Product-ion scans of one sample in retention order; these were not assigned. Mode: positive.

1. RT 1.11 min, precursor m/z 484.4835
129.100,89.6;325.043,83.6;341.226,85.1;380.140,89.6;433.734,89.6;
449.752,92.5;455.741,94.0;465.314,100.0;476.879,86.6;482.760,85.1

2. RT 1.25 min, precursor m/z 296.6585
97.106,26.2;120.082,42.2;142.067,28.9;147.117,34.2;181.157,38.2;
192.963,28.0;211.886,36.5;231.106,46.7;257.243,100.0;286.139,29.8

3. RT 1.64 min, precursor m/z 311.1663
100.073,51.3;120.080,43.7;126.096,42.8;153.922,47.9;161.096,100.0;
176.973,47.1;209.061,49.6;217.036,43.7;217.103,43.7;220.882,55.5

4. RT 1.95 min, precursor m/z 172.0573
60.893,32.1;91.885,29.9;116.935,45.3;132.075,46.0;134.941,100.0;
138.950,40.1;154.802,29.9;157.005,26.3

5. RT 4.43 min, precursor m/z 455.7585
79.951,18.3;169.134,17.4;229.154,100.0;231.112,27.2;259.101,23.7;
316.135,27.0;345.164,17.4;373.146,43.0;414.258,19.9;454.176,22.6

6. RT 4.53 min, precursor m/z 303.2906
110.074,43.4;112.015,46.9;131.001,100.0;141.094,38.5;147.077,38.5;
151.005,65.7;157.105,46.1;171.185,37.1;195.055,49.7;256.262,38.5

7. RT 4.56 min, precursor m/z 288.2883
106.086,77.6;107.022,36.5;108.080,34.6;117.997,31.4;131.002,100.0;
150.888,35.3;151.007,36.5;205.027,33.3;286.157,30.8;286.308,34.6

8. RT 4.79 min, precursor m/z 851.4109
186.175,11.1;250.168,9.9;350.216,9.9;437.188,100.0;438.194,25.3;
453.159,9.7;551.405,10.8;580.320,11.2;621.354,10.9;630.355,10.5

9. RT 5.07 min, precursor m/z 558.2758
74.000,13.5;118.973,10.9;183.938,10.9;209.096,11.1;322.224,11.7;
344.171,11.1;393.305,12.9;426.322,11.3;437.187,100.0;438.190,33.0

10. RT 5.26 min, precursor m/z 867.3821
278.149,13.1;339.282,11.4;437.194,18.4;437.246,11.7;453.168,100.0;
454.169,24.2;455.167,16.5;604.560,14.0;744.495,12.1;773.352,12.3

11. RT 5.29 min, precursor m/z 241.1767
101.950,100.0;110.093,70.5;111.042,53.4;127.012,60.2;127.115,52.3;
135.077,63.6;140.005,71.6;212.142,53.4;219.089,78.4;223.123,71.6

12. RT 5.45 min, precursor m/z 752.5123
229.074,12.9;250.158,12.0;293.167,14.1;400.226,14.1;433.196,12.2;
436.298,11.8;437.192,100.0;438.196,43.3;522.801,13.3;586.675,18.4

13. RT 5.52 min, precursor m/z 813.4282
184.065,23.4;207.994,14.7;399.215,57.7;400.211,29.0;437.190,100.0;
438.192,27.4;439.209,21.2;647.736,14.3;671.725,14.3;731.442,16.7

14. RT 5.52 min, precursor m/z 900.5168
103.058,35.9;229.154,100.0;249.134,31.0;339.300,33.2;437.196,31.5;
484.564,32.1;487.177,30.4;717.150,30.4;805.635,29.9;838.233,29.9

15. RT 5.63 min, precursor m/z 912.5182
136.128,68.5;243.131,100.0;262.151,77.2;326.828,80.4;343.057,76.1;
425.239,72.8;442.273,66.3;499.151,89.1;518.292,81.5;847.480,72.8

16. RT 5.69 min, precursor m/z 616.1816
185.078,22.6;308.017,19.5;323.160,21.2;342.726,21.6;411.695,24.7;
426.232,20.5;437.194,42.5;438.171,20.5;473.289,25.7;616.175,100.0

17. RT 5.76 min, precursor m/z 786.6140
184.071,100.0;186.089,20.8;311.293,20.8;375.246,22.8;411.332,22.1;
437.186,38.0;460.287,21.4;502.782,21.4;603.528,20.8;605.547,59.4

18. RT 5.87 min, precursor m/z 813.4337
137.090,11.8;184.071,25.2;191.172,12.2;207.991,17.4;399.213,100.0;
400.216,24.5;437.193,78.8;438.189,20.9;628.402,13.6;687.939,12.5

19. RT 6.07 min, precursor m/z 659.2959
102.069,32.0;137.086,29.4;166.094,39.1;167.113,34.0;239.242,31.0;
269.810,34.0;437.183,43.1;475.291,30.5;568.588,30.5;659.287,100.0

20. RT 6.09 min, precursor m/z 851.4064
184.073,32.8;264.272,15.8;315.119,18.0;437.191,100.0;438.198,25.7;
439.198,39.4;464.216,22.1;528.318,16.4;634.104,15.6;639.283,16.7

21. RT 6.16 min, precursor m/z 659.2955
133.087,100.0;184.069,70.3;267.189,52.5;284.782,56.8;305.210,58.5;
349.107,55.1;360.968,74.6;391.292,56.0;399.224,54.3;406.237,55.1

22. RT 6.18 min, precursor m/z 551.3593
124.074,10.4;185.080,10.7;223.087,11.2;225.129,11.2;442.246,11.2;
479.250,10.7;485.170,11.9;489.315,10.4;543.427,12.7;551.351,100.0

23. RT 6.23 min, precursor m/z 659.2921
116.977,19.3;133.105,20.5;184.075,29.5;314.389,19.6;372.079,21.1;
399.215,29.8;456.046,19.3;464.349,21.1;471.193,19.9;659.287,100.0

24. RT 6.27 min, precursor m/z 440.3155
125.949,30.2;155.008,41.4;165.017,27.5;226.130,27.9;260.092,28.8;
266.280,100.0;305.913,31.1;321.207,30.2;339.221,35.6;393.242,28.8

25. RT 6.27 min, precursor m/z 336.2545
51.033,12.9;62.085,12.7;148.024,13.1;151.010,23.2;154.083,13.3;
181.872,14.2;195.087,19.7;224.124,100.0;295.860,12.7;336.256,20.6

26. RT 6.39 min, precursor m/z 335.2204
85.882,20.2;108.016,19.0;129.926,18.2;132.928,18.2;144.089,18.2;
154.896,18.2;210.972,18.2;224.124,100.0;225.132,25.3;239.078,19.9

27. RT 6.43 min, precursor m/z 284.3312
77.029,80.6;93.074,83.6;121.099,86.6;130.064,80.6;133.999,82.1;
136.010,100.0;139.107,83.6;160.049,92.5;230.050,88.1;252.181,80.6

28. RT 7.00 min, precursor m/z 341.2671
115.021,29.2;116.067,28.6;138.929,27.6;151.039,28.1;171.117,33.9;
178.825,26.6;189.123,29.7;317.741,30.2;331.217,27.6;341.264,100.0

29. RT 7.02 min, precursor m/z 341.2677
46.955,78.0;91.061,80.9;120.975,79.4;136.931,83.9;149.066,80.9;
171.901,89.7;207.101,94.1;257.244,82.3;302.143,98.5;326.953,100.0

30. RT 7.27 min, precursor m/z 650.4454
184.071,100.0;266.874,14.1;335.215,18.9;461.302,12.9;496.375,12.9;
502.313,13.1;525.162,21.2;581.246,15.1;598.245,16.2;637.302,15.2

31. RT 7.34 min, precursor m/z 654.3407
182.839,22.3;184.075,45.6;274.090,33.3;313.105,33.3;323.187,48.4;
543.191,25.8;581.244,45.6;582.245,23.0;637.308,100.0;638.306,23.6

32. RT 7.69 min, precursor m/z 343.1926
111.086,18.3;120.090,16.3;158.994,14.0;187.145,15.6;190.968,17.4;
231.146,13.1;257.061,14.3;340.039,15.1;340.393,36.7;341.392,100.0

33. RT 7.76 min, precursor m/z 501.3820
93.934,77.3;154.053,75.0;165.087,82.1;181.095,76.2;221.036,86.8;
236.123,100.0;276.830,86.8;279.121,80.9;330.166,78.6;343.209,76.2

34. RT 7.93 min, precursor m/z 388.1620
147.118,100.0;147.985,33.0;152.932,35.8;183.078,34.7;184.075,34.1;
194.120,36.4;237.111,33.5;341.250,43.2;365.144,36.9;370.269,40.3

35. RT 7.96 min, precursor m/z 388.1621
65.067,31.4;147.116,100.0;149.021,30.5;151.147,30.1;185.129,28.6;
235.955,33.3;249.840,36.6;270.925,29.1;321.207,28.6;337.218,33.3

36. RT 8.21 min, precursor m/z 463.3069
98.875,21.2;127.036,18.9;219.171,18.3;245.116,18.3;296.144,18.9;
335.011,19.2;351.177,53.1;411.820,18.6;461.170,18.6;463.303,100.0

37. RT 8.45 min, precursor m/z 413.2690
184.072,79.4;189.012,50.0;198.943,34.3;301.139,100.0;319.182,40.7;
321.210,51.0;337.198,53.4;339.217,54.4;340.225,31.9;341.234,42.2

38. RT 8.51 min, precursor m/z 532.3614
133.082,21.1;177.119,22.0;210.115,22.6;392.781,28.7;464.348,20.5;
467.320,19.3;490.350,20.8;529.403,90.9;530.410,43.4;532.354,100.0

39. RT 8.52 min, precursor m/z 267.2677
97.936,47.8;98.976,46.9;109.112,52.2;143.040,57.4;146.973,60.0;
182.995,46.9;187.099,53.0;196.976,100.0;197.105,48.7;201.004,73.9

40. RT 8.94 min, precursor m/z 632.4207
248.124,100.0;266.131,58.1;267.139,65.5;284.145,43.3;292.148,41.9;
293.166,78.3;379.210,57.1;563.357,42.4;564.358,44.8;630.411,84.2

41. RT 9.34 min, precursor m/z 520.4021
190.121,33.6;191.107,57.3;250.141,100.0;251.152,29.4;278.135,89.5;
296.145,49.3;407.238,93.0;408.244,46.1;408.277,62.9;409.279,30.4

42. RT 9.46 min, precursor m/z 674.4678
184.071,84.4;239.089,22.2;250.138,22.2;294.130,34.2;307.142,24.5;
353.153,22.9;605.386,24.1;611.469,27.8;617.415,21.9;674.465,100.0

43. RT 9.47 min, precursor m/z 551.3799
171.131,70.1;185.091,41.0;261.176,57.1;270.272,60.2;276.700,41.0;
283.265,45.3;311.161,77.0;312.291,54.0;313.177,100.0;314.156,41.6

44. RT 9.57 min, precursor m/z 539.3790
150.946,12.2;223.140,12.8;263.188,14.8;299.161,100.0;300.167,28.7;
313.178,66.0;314.182,15.5;366.381,13.0;537.404,14.0;539.371,57.1

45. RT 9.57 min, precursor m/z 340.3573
136.102,7.7;190.008,8.2;197.177,8.3;211.019,8.0;228.084,10.2;
249.268,8.2;252.219,8.5;266.079,7.9;321.164,7.9;340.354,100.0

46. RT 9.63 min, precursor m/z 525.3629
115.979,14.1;151.073,15.4;179.070,24.8;254.280,16.9;285.145,71.6;
286.148,15.0;287.135,14.5;313.176,100.0;314.179,15.8;525.360,31.0

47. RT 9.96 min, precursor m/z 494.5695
187.034,66.2;250.721,68.9;270.316,87.9;283.233,70.3;299.355,70.3;
325.100,97.3;352.116,98.6;371.093,75.7;386.123,100.0;459.364,75.7

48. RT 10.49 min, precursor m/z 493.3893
71.899,14.0;121.106,12.1;204.232,11.7;269.131,16.6;381.257,100.0;
382.260,26.3;455.875,11.7;490.417,11.9;490.693,14.2;491.287,13.3

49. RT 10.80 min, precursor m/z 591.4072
191.174,26.1;243.031,19.4;303.146,16.1;366.266,15.6;374.753,18.2;
449.098,17.4;478.322,17.7;529.421,26.3;589.442,100.0;591.408,20.5

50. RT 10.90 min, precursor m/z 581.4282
180.095,86.3;255.789,40.3;265.181,43.6;313.175,70.2;315.303,43.6;
341.212,100.0;342.210,75.8;343.223,43.6;368.309,55.7;547.553,41.1

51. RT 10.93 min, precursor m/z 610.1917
149.047,19.2;221.080,35.6;266.996,27.1;281.048,14.9;299.057,16.8;
355.068,100.0;356.068,25.5;357.062,19.3;400.983,19.7;489.049,15.1

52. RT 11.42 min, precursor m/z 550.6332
155.094,14.8;170.160,15.7;233.231,15.7;263.179,14.0;264.265,32.7;
313.180,55.9;425.214,15.5;468.278,17.2;502.518,13.6;548.609,100.0

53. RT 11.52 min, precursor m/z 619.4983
133.086,27.8;202.106,28.7;285.040,27.8;338.362,30.6;363.284,29.2;
461.063,33.8;506.387,33.8;507.359,38.0;580.836,28.7;617.474,100.0

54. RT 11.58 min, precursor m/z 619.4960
277.893,29.2;281.243,32.3;385.197,25.3;385.400,24.0;410.138,27.5;
505.366,25.8;540.917,28.8;577.317,68.6;617.471,87.8;619.490,100.0

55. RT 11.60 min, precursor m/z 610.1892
177.112,32.0;239.088,36.1;239.154,36.1;279.155,46.9;281.046,39.7;
283.260,31.4;355.065,100.0;356.064,85.5;357.060,36.1;400.978,38.1

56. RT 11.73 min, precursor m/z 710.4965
327.191,34.7;337.193,52.7;407.295,31.0;663.435,27.2;664.463,33.1;
665.437,29.3;669.458,85.4;687.473,100.0;688.475,74.9;705.504,46.4

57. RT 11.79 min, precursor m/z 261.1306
90.899,58.8;144.076,66.3;145.081,71.3;172.078,63.7;197.037,86.2;
220.084,83.8;246.111,100.0;247.099,71.3;248.124,96.3;249.117,66.3

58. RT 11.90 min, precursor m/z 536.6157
121.100,17.8;189.093,13.3;248.243,16.4;268.127,13.9;282.270,20.4;
282.294,14.7;433.291,13.1;487.439,12.5;533.873,16.6;536.609,100.0

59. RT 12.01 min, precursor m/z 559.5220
134.087,75.3;163.070,70.1;180.181,90.9;264.853,71.4;269.254,100.0;
286.240,72.7;330.068,72.7;445.539,71.4;529.780,70.1;533.215,79.2

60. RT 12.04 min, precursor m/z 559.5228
158.947,53.4;224.980,57.3;231.140,49.5;255.230,53.4;257.238,54.4;
269.247,100.0;271.255,51.4;308.150,54.4;520.039,50.5;557.515,49.5

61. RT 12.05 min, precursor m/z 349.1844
116.011,31.9;127.117,31.2;184.068,36.3;256.259,72.5;264.265,30.6;
291.222,30.6;301.939,31.2;331.190,30.0;347.205,31.9;349.181,100.0

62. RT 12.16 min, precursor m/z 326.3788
123.065,84.4;130.012,78.1;139.042,93.8;173.206,84.4;206.884,82.9;
222.913,96.9;234.944,100.0;256.204,90.7;284.346,85.9;311.153,93.8

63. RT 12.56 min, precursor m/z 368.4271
130.166,78.3;160.044,81.6;207.208,76.6;243.844,86.6;314.385,85.0;
323.163,93.3;325.329,93.3;340.160,88.3;354.220,100.0;366.313,76.6

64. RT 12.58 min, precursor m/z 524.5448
51.949,34.4;256.261,32.3;268.296,95.2;269.299,94.2;364.164,38.1;
391.181,36.5;448.816,39.2;494.268,37.0;521.470,42.8;522.597,100.0

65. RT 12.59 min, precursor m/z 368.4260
123.873,15.6;158.133,17.9;166.181,15.9;218.153,17.1;238.245,15.0;
241.158,15.3;297.123,15.6;324.326,20.8;366.315,17.3;368.421,100.0

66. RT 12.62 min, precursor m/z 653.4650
258.113,42.1;262.117,57.9;264.261,100.0;265.269,40.6;267.291,57.1;
306.153,42.1;413.231,41.4;649.532,49.6;650.551,63.9;653.474,67.7

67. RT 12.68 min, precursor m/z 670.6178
264.265,17.5;283.255,25.1;285.235,16.9;311.244,17.5;311.289,39.3;
413.392,18.1;458.398,16.9;667.549,17.8;668.628,17.2;670.618,100.0

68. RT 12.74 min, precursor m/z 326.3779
117.960,36.7;118.124,40.8;124.900,48.3;143.024,50.0;186.220,100.0;
222.861,40.8;255.055,45.8;298.895,37.5;324.173,37.5;324.305,40.0

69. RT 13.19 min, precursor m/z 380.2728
240.146,31.6;249.161,31.6;264.268,30.2;313.116,30.7;313.199,88.7;
315.083,30.7;362.256,52.3;363.267,56.2;372.279,100.0;380.269,38.7

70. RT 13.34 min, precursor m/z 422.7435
295.191,53.0;321.202,41.9;323.217,55.0;328.999,35.4;331.205,44.4;
339.220,100.0;342.207,35.9;370.748,54.5;390.273,40.4;416.299,58.6

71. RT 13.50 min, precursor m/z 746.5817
130.066,29.1;139.145,30.1;184.071,100.0;186.023,29.6;206.896,29.1;
264.139,28.6;358.357,35.7;397.679,31.6;450.963,27.5;478.665,30.1

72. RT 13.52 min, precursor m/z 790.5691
95.086,32.2;212.097,26.5;264.261,28.9;325.132,26.1;460.985,27.5;
575.298,27.5;603.533,100.0;605.543,96.2;606.557,68.3;607.559,35.5

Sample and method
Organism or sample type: Homo sapiens
Instrument: maXis
Study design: Longitudinal sputum from cystic fibrosis patients was profiled by LC-MS/MS to see how pulmonary exacerbation, treatment and recovery change the sputum metabolome. Samples come from several patients, with one patient followed in depth, including daily samples through treatment of one exacerbation.
Preparation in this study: Sputum extracted sequentially with ethyl acetate then methanol, dried, redissolved in methanol. Bruker maXis qTOF, ESI positive, data-dependent MS/MS, water/acetonitrile gradient with 0.1% formic acid, 840 s run.
Extract: ethyl acetate then methanol
Method: LC-MS/MS positive mode, maXis qTOF
Material: sputum
Clinical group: cystic fibrosis
Dataset: Longitudinal CF Sputum Through Exacerbation UPLC-MS/MS
MassIVE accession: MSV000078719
